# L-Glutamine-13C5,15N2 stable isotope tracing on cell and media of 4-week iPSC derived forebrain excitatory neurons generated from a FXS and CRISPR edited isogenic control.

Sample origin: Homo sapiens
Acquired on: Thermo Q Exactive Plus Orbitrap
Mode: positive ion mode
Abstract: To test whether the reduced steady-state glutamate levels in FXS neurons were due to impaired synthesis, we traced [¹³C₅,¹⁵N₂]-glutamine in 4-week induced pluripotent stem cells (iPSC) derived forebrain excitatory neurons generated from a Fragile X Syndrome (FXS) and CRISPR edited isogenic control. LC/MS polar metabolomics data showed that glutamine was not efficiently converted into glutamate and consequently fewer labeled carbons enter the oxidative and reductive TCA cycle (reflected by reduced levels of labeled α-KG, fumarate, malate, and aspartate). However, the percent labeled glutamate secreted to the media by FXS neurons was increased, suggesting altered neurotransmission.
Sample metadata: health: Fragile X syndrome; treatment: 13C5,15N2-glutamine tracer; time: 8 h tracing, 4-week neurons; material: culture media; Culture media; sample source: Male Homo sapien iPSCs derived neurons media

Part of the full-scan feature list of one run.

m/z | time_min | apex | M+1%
123.075 | 4.29 | 6.2e4 | -
83.049 | 4.29 | 5.9e4 | -
140.126 | 4.29 | 5.3e4 | -
290.269 | 4.29 | 4.8e4 | -
189.123 | 4.29 | 4.6e4 | -
174.076 | 4.29 | 4.4e4 | -
90.055 | 4.32 | 7.6e5 | -
258.074 | 4.32 | 4.0e5 | -
203.111 | 4.32 | 3.5e5 | -
324.092 | 4.32 | 3.4e5 | -
244.104 | 4.32 | 1.2e5 | -
72.045 | 4.32 | 1.0e5 | -
447.214 | 4.32 | 8.9e4 | -
242.113 | 4.32 | 8.2e4 | -
242.087 | 4.32 | 7.8e4 | -
159.149 | 4.32 | 7.5e4 | -
128.144 | 4.32 | 6.0e4 | -
167.118 | 4.32 | 5.8e4 | -
186.222 | 4.32 | 5.3e4 | -
368.153 | 4.32 | 4.5e4 | -
251.070 | 4.34 | 5.3e5 | -
461.211 | 4.34 | 2.6e5 | -
505.175 | 4.34 | 1.6e5 | -
286.064 | 4.34 | 8.3e4 | -
703.213 | 4.34 | 6.6e4 | -
232.168 | 4.34 | 5.0e4 | -
327.106 | 4.34 | 4.7e4 | -
220.127 | 4.36 | 5.7e5 | -
149.092 | 4.36 | 3.3e5 | -
220.133 | 4.36 | 3.3e5 | -
220.097 | 4.36 | 2.5e5 | -
164.092 | 4.36 | 2.3e5 | -
226.053 | 4.36 | 2.1e5 | -
166.050 | 4.36 | 1.5e5 | -
220.136 | 4.36 | 1.5e5 | -
159.077 | 4.36 | 1.3e5 | -
283.114 | 4.36 | 7.0e4 | -
181.105 | 4.36 | 5.3e4 | -
446.033 | 4.36 | 4.9e4 | -
159.100 | 4.36 | 4.7e4 | -
243.103 | 4.39 | 1.0e6 | -
131.118 | 4.39 | 9.6e5 | -
110.072 | 4.39 | 5.7e5 | -
483.193 | 4.39 | 2.1e5 | -
220.152 | 4.39 | 1.3e5 | -
227.085 | 4.39 | 1.2e5 | -
280.056 | 4.39 | 1.2e5 | -
273.051 | 4.39 | 1.2e5 | -
220.224 | 4.39 | 1.0e5 | -
475.169 | 4.39 | 8.8e4 | -
111.067 | 4.39 | 6.4e4 | -
206.067 | 4.39 | 6.4e4 | -
165.102 | 4.39 | 5.4e4 | -
166.123 | 4.39 | 5.1e4 | -
629.195 | 4.39 | 4.5e4 | -
306.128 | 4.41 | 9.5e5 | 12
146.081 | 4.41 | 3.2e5 | -
98.024 | 4.41 | 1.4e5 | -
116.035 | 4.41 | 1.3e5 | -
220.087 | 4.41 | 1.1e5 | -
223.021 | 4.41 | 1.1e5 | -
246.099 | 4.41 | 9.4e4 | -
346.073 | 4.41 | 8.9e4 | -
197.128 | 4.41 | 7.1e4 | -
469.196 | 4.41 | 6.5e4 | -
116.127 | 4.41 | 6.4e4 | -
205.109 | 4.41 | 6.1e4 | -
554.176 | 4.41 | 4.8e4 | -
220.012 | 4.44 | 9.8e4 | -
323.095 | 4.44 | 7.4e4 | -
261.135 | 4.44 | 6.3e4 | -
200.128 | 4.44 | 6.1e4 | -
142.061 | 4.44 | 5.9e4 | -
320.077 | 4.44 | 4.9e4 | -
353.116 | 4.46 | 7.2e5 | -
212.103 | 4.46 | 3.5e5 | -
290.123 | 4.46 | 3.4e5 | 15
88.113 | 4.46 | 3.3e5 | -
246.114 | 4.46 | 3.2e5 | -
160.097 | 4.46 | 1.8e5 | -
174.113 | 4.46 | 1.7e5 | -
137.059 | 4.46 | 1.7e5 | -
291.049 | 4.46 | 8.1e4 | -
312.105 | 4.46 | 7.6e4 | -
163.133 | 4.46 | 6.3e4 | -
709.515 | 4.46 | 5.9e4 | -
265.176 | 4.46 | 5.5e4 | -
241.184 | 4.46 | 5.2e4 | -
97.076 | 4.48 | 9.7e5 | -
245.095 | 4.48 | 6.0e5 | -
126.066 | 4.48 | 4.6e5 | -
102.092 | 4.48 | 4.6e5 | -
221.116 | 4.48 | 3.9e5 | -
275.075 | 4.48 | 2.0e5 | -
267.077 | 4.48 | 1.5e5 | -
150.103 | 4.48 | 1.4e5 | -
137.071 | 4.48 | 1.4e5 | -
188.038 | 4.48 | 9.6e4 | -
129.055 | 4.48 | 7.7e4 | -
328.296 | 4.48 | 7.3e4 | -
550.628 | 4.48 | 6.3e4 | -
195.088 | 4.48 | 5.6e4 | -
220.100 | 4.51 | 1.6e5 | -
113.091 | 4.51 | 5.5e4 | -
259.191 | 4.51 | 4.8e4 | -
104.071 | 4.53 | 7.8e5 | -
369.149 | 4.53 | 1.9e5 | -
328.139 | 4.53 | 1.7e5 | -
200.092 | 4.53 | 1.1e5 | -
423.206 | 4.53 | 1.1e5 | -
138.049 | 4.53 | 8.8e4 | -
436.342 | 4.53 | 6.6e4 | -
155.107 | 4.53 | 6.0e4 | -
137.082 | 4.56 | 3.1e5 | -
113.071 | 4.56 | 3.0e5 | -
142.159 | 4.56 | 1.3e5 | -
178.053 | 4.56 | 1.3e5 | -
242.113 | 4.56 | 8.3e4 | -
156.175 | 4.56 | 5.8e4 | -
108.056 | 4.58 | 1.0e5 | -
125.038 | 4.58 | 6.2e4 | -
112.040 | 4.58 | 4.8e4 | -
118.087 | 4.60 | 7.3e5 | -
115.087 | 4.60 | 6.1e5 | -
109.076 | 4.60 | 2.1e5 | -
136.048 | 4.60 | 8.9e4 | -
127.050 | 4.60 | 8.2e4 | -
185.129 | 4.60 | 7.6e4 | -
310.128 | 4.60 | 6.9e4 | -
218.128 | 4.60 | 6.7e4 | -
207.124 | 4.60 | 6.3e4 | -
112.112 | 4.63 | 1.3e5 | -
199.157 | 4.63 | 8.4e4 | -
375.098 | 4.63 | 8.3e4 | -
154.134 | 4.63 | 6.4e4 | -
258.170 | 4.65 | 3.7e5 | -
98.061 | 4.65 | 1.8e5 | -
102.067 | 4.65 | 1.3e5 | -
193.109 | 4.65 | 1.0e5 | -
191.093 | 4.65 | 8.8e4 | -
141.077 | 4.65 | 7.7e4 | -
250.043 | 4.65 | 7.5e4 | -
191.179 | 4.65 | 5.8e4 | -
244.098 | 4.67 | 6.2e5 | -
136.087 | 4.67 | 4.2e5 | -
221.149 | 4.67 | 3.0e5 | -
89.108 | 4.67 | 2.3e5 | -
260.072 | 4.67 | 2.0e5 | -
216.232 | 4.67 | 1.8e5 | -
141.066 | 4.67 | 1.4e5 | -
85.029 | 4.67 | 1.1e5 | -
161.082 | 4.67 | 8.9e4 | -
453.343 | 4.67 | 7.2e4 | -
250.051 | 4.70 | 6.0e5 | -
163.098 | 4.70 | 2.6e5 | -
145.097 | 4.70 | 1.7e5 | -
210.113 | 4.70 | 7.5e4 | -
119.090 | 4.70 | 6.4e4 | -
216.124 | 4.70 | 5.5e4 | -
157.170 | 4.70 | 5.4e4 | -
210.050 | 4.72 | 4.8e5 | -
120.066 | 4.72 | 1.2e5 | -
261.121 | 4.72 | 1.1e5 | -
155.082 | 4.72 | 1.1e5 | -
289.162 | 4.72 | 8.0e4 | -
120.076 | 4.75 | 4.3e5 | -
237.087 | 4.75 | 3.7e5 | -
209.096 | 4.75 | 2.1e5 | -
174.128 | 4.75 | 2.0e5 | -
354.120 | 4.75 | 1.2e5 | -
140.038 | 4.75 | 1.1e5 | -
196.097 | 4.75 | 1.1e5 | -
82.066 | 4.75 | 1.1e5 | -
175.087 | 4.75 | 1.0e5 | -
140.126 | 4.75 | 7.5e4 | -
229.119 | 4.75 | 7.0e4 | -
162.103 | 4.75 | 6.7e4 | -
468.143 | 4.75 | 6.4e4 | -
298.115 | 4.75 | 5.9e4 | -
146.118 | 4.77 | 2.9e5 | -
387.271 | 4.77 | 2.6e5 | -
182.081 | 4.77 | 2.5e5 | -
87.056 | 4.77 | 2.3e5 | -
228.232 | 4.77 | 1.9e5 | -
276.138 | 4.77 | 1.1e5 | -
124.040 | 4.77 | 8.8e4 | -
215.094 | 4.77 | 7.9e4 | -
245.101 | 4.77 | 7.3e4 | -
350.121 | 4.77 | 7.1e4 | -
286.958 | 4.77 | 7.0e4 | -
91.095 | 4.77 | 6.7e4 | -
230.139 | 4.77 | 6.1e4 | -
123.081 | 4.77 | 6.1e4 | -
207.113 | 4.79 | 8.2e5 | -
131.049 | 4.79 | 8.1e5 | -
107.050 | 4.79 | 7.2e5 | -
760.585 | 4.79 | 3.8e5 | 47
734.569 | 4.79 | 2.6e5 | 50
109.075 | 4.79 | 2.3e5 | -
330.080 | 4.79 | 2.1e5 | -
372.319 | 4.79 | 2.0e5 | -
148.076 | 4.79 | 1.7e5 | -
703.076 | 4.79 | 1.7e5 | -
732.553 | 4.79 | 1.5e5 | 44
184.181 | 4.79 | 1.4e5 | -
119.073 | 4.79 | 1.4e5 | -
192.102 | 4.79 | 1.4e5 | -
184.073 | 4.79 | 1.3e5 | -
178.098 | 4.79 | 1.1e5 | -
731.605 | 4.79 | 1.0e5 | -
93.070 | 4.79 | 1.0e5 | -
142.098 | 4.79 | 1.0e5 | -
269.080 | 4.79 | 9.8e4 | -
186.222 | 4.79 | 9.3e4 | -
758.568 | 4.79 | 9.3e4 | -
786.600 | 4.79 | 9.0e4 | -
788.615 | 4.79 | 8.8e4 | -
214.180 | 4.79 | 8.3e4 | -
189.114 | 4.79 | 6.7e4 | -
252.049 | 4.79 | 5.1e4 | -
149.060 | 4.82 | 9.7e5 | 16
91.055 | 4.82 | 5.1e5 | -
387.195 | 4.82 | 5.0e5 | 17
167.084 | 4.82 | 3.6e5 | -
121.078 | 4.82 | 3.2e5 | -
241.155 | 4.82 | 2.8e5 | -
415.050 | 4.82 | 2.1e5 | -
193.134 | 4.82 | 1.7e5 | -
136.076 | 4.82 | 1.6e5 | -
102.047 | 4.82 | 1.5e5 | -
179.093 | 4.82 | 1.4e5 | -
255.145 | 4.82 | 1.3e5 | -
161.107 | 4.82 | 1.3e5 | -
125.098 | 4.82 | 1.2e5 | -
132.056 | 4.82 | 1.1e5 | -
121.065 | 4.82 | 1.1e5 | -
132.081 | 4.82 | 9.3e4 | -
197.129 | 4.82 | 6.7e4 | -
163.112 | 4.82 | 6.4e4 | -
166.079 | 4.84 | 6.4e5 | -
120.076 | 4.84 | 4.7e5 | -
208.118 | 4.84 | 3.8e5 | -
194.085 | 4.84 | 3.5e5 | -
316.137 | 4.84 | 1.3e5 | -
166.065 | 4.84 | 1.1e5 | -
215.103 | 4.84 | 1.1e5 | -
229.155 | 4.84 | 1.0e5 | -
172.076 | 4.84 | 9.9e4 | -
269.211 | 4.84 | 8.6e4 | -
709.514 | 4.84 | 8.6e4 | -
215.139 | 4.84 | 8.4e4 | -
120.038 | 4.84 | 8.3e4 | -
186.113 | 4.84 | 8.2e4 | -
166.092 | 4.87 | 3.5e5 | -
117.103 | 4.87 | 2.5e5 | -
129.139 | 4.87 | 2.2e5 | -
122.081 | 4.87 | 1.9e5 | -
175.098 | 4.87 | 1.8e5 | -
159.149 | 4.87 | 1.0e5 | -
265.155 | 4.87 | 8.3e4 | -
168.069 | 4.87 | 8.2e4 | -
135.081 | 4.87 | 7.0e4 | -
276.144 | 4.89 | 9.0e5 | 13
74.061 | 4.89 | 7.6e5 | -
115.123 | 4.89 | 7.4e5 | 10
95.061 | 4.89 | 6.4e5 | -
190.108 | 4.89 | 3.5e5 | -
98.097 | 4.89 | 3.0e5 | -
164.067 | 4.89 | 2.8e5 | -
151.098 | 4.89 | 2.7e5 | -
681.095 | 4.89 | 2.2e5 | -
138.103 | 4.89 | 1.6e5 | -
149.071 | 4.89 | 1.3e5 | -
145.134 | 4.89 | 1.2e5 | -
158.165 | 4.89 | 1.1e5 | -
169.134 | 4.89 | 1.1e5 | -
561.084 | 4.89 | 1.0e5 | -
184.108 | 4.89 | 8.0e4 | -
659.113 | 4.91 | 5.6e5 | 26
241.128 | 4.91 | 2.7e5 | -
208.064 | 4.91 | 2.2e5 | -
146.980 | 4.91 | 2.1e5 | -
198.124 | 4.91 | 1.2e5 | -
189.073 | 4.91 | 8.7e4 | -
183.078 | 4.91 | 8.2e4 | -
82.514 | 4.91 | 6.5e4 | -
302.124 | 4.91 | 6.3e4 | -
228.123 | 4.91 | 6.2e4 | -
263.110 | 4.94 | 5.9e5 | 11
214.065 | 4.94 | 4.5e5 | 13
144.066 | 4.94 | 3.0e5 | -
286.186 | 4.94 | 2.8e5 | -
284.197 | 4.94 | 2.2e5 | -
159.028 | 4.94 | 1.9e5 | -
389.997 | 4.94 | 1.4e5 | -
75.056 | 4.94 | 1.4e5 | -
153.102 | 4.94 | 1.3e5 | -
153.077 | 4.94 | 1.2e5 | -
188.093 | 4.94 | 9.2e4 | -
190.050 | 4.94 | 9.0e4 | -
146.154 | 4.94 | 8.8e4 | -
155.093 | 4.94 | 7.7e4 | -
128.144 | 4.94 | 6.6e4 | -
232.119 | 4.94 | 6.4e4 | -
168.102 | 4.94 | 5.8e4 | -
551.169 | 4.96 | 6.6e5 | 20
541.148 | 4.96 | 6.1e5 | 19
374.024 | 4.96 | 4.4e5 | -
99.056 | 4.96 | 3.6e5 | -
194.118 | 4.96 | 3.2e5 | -
330.076 | 4.96 | 1.6e5 | -
182.104 | 4.96 | 9.8e4 | -
682.096 | 4.96 | 6.4e4 | -
330.033 | 4.96 | 5.9e4 | -
170.129 | 4.96 | 5.2e4 | -
371.086 | 4.98 | 3.2e5 | -
253.122 | 4.98 | 2.2e5 | -
102.055 | 4.98 | 1.4e5 | -
95.086 | 4.98 | 8.1e4 | -
396.006 | 4.98 | 7.6e4 | -
266.054 | 4.98 | 6.9e4 | -
429.279 | 4.98 | 6.7e4 | -
439.185 | 4.98 | 6.4e4 | -
150.113 | 4.98 | 4.8e4 | -
337.147 | 5.01 | 2.0e5 | -
408.037 | 5.01 | 1.2e5 | -
725.057 | 5.01 | 9.9e4 | -
154.990 | 5.01 | 7.4e4 | -
182.093 | 5.01 | 7.3e4 | -
150.066 | 5.01 | 6.2e4 | -
99.075 | 5.01 | 4.8e4 | -
228.098 | 5.03 | 4.0e5 | -
455.188 | 5.03 | 2.6e5 | 22
139.018 | 5.03 | 2.2e5 | -
146.027 | 5.03 | 1.7e5 | -
183.088 | 5.03 | 1.4e5 | -
113.048 | 5.03 | 1.3e5 | -
132.121 | 5.03 | 8.6e4 | -
144.928 | 5.03 | 8.0e4 | -
250.080 | 5.06 | 2.4e5 | -
253.085 | 5.06 | 1.9e5 | -
164.038 | 5.06 | 1.5e5 | -
101.116 | 5.08 | 9.3e4 | -
315.165 | 5.08 | 8.8e4 | -
169.097 | 5.10 | 5.0e5 | -
267.174 | 5.10 | 4.9e5 | 14
146.165 | 5.10 | 3.9e5 | -
428.275 | 5.10 | 2.0e5 | -
140.071 | 5.10 | 7.9e4 | -
122.060 | 5.10 | 6.7e4 | -
117.139 | 5.13 | 7.9e5 | -
152.071 | 5.13 | 3.7e5 | -
84.081 | 5.13 | 3.2e5 | -
360.223 | 5.13 | 7.6e4 | -
209.092 | 5.15 | 2.6e5 | -
466.197 | 5.15 | 2.1e5 | -
203.082 | 5.15 | 2.0e5 | -
298.154 | 5.15 | 1.9e5 | -
157.097 | 5.15 | 1.7e5 | -
101.108 | 5.15 | 1.4e5 | -
131.082 | 5.15 | 1.2e5 | -
220.069 | 5.15 | 1.0e5 | -
339.264 | 5.15 | 8.5e4 | -
162.113 | 5.15 | 7.8e4 | -
215.103 | 5.15 | 6.0e4 | -
283.070 | 5.18 | 7.0e5 | -
120.102 | 5.18 | 3.9e5 | -
221.092 | 5.18 | 3.5e5 | -
144.102 | 5.18 | 3.4e5 | -
472.176 | 5.18 | 2.8e5 | -
353.210 | 5.18 | 2.2e5 | -
299.044 | 5.18 | 1.5e5 | -
370.233 | 5.18 | 1.3e5 | -
192.066 | 5.18 | 1.0e5 | -
335.106 | 5.18 | 8.7e4 | -
163.133 | 5.18 | 8.5e4 | -
417.377 | 5.18 | 6.8e4 | -
74.061 | 5.20 | 8.8e5 | -
327.206 | 5.20 | 8.4e5 | 18
262.165 | 5.20 | 5.4e5 | -
157.134 | 5.20 | 3.7e5 | -
279.060 | 5.20 | 3.0e5 | -
521.169 | 5.20 | 2.8e5 | -
278.065 | 5.20 | 2.6e5 | -
128.082 | 5.20 | 1.6e5 | -
482.196 | 5.20 | 1.6e5 | -
501.182 | 5.22 | 4.2e5 | 31
70.066 | 5.22 | 4.0e5 | -
759.267 | 5.22 | 3.8e5 | 33
101.071 | 5.22 | 3.7e5 | -
710.274 | 5.22 | 3.0e5 | -
149.082 | 5.22 | 2.5e5 | -
148.087 | 5.22 | 2.0e5 | -
516.164 | 5.22 | 1.9e5 | -
143.118 | 5.22 | 1.7e5 | -
459.190 | 5.22 | 1.2e5 | -
168.077 | 5.25 | 9.7e5 | -
173.129 | 5.25 | 6.7e5 | -
198.097 | 5.25 | 3.2e5 | -
99.092 | 5.25 | 2.8e5 | -
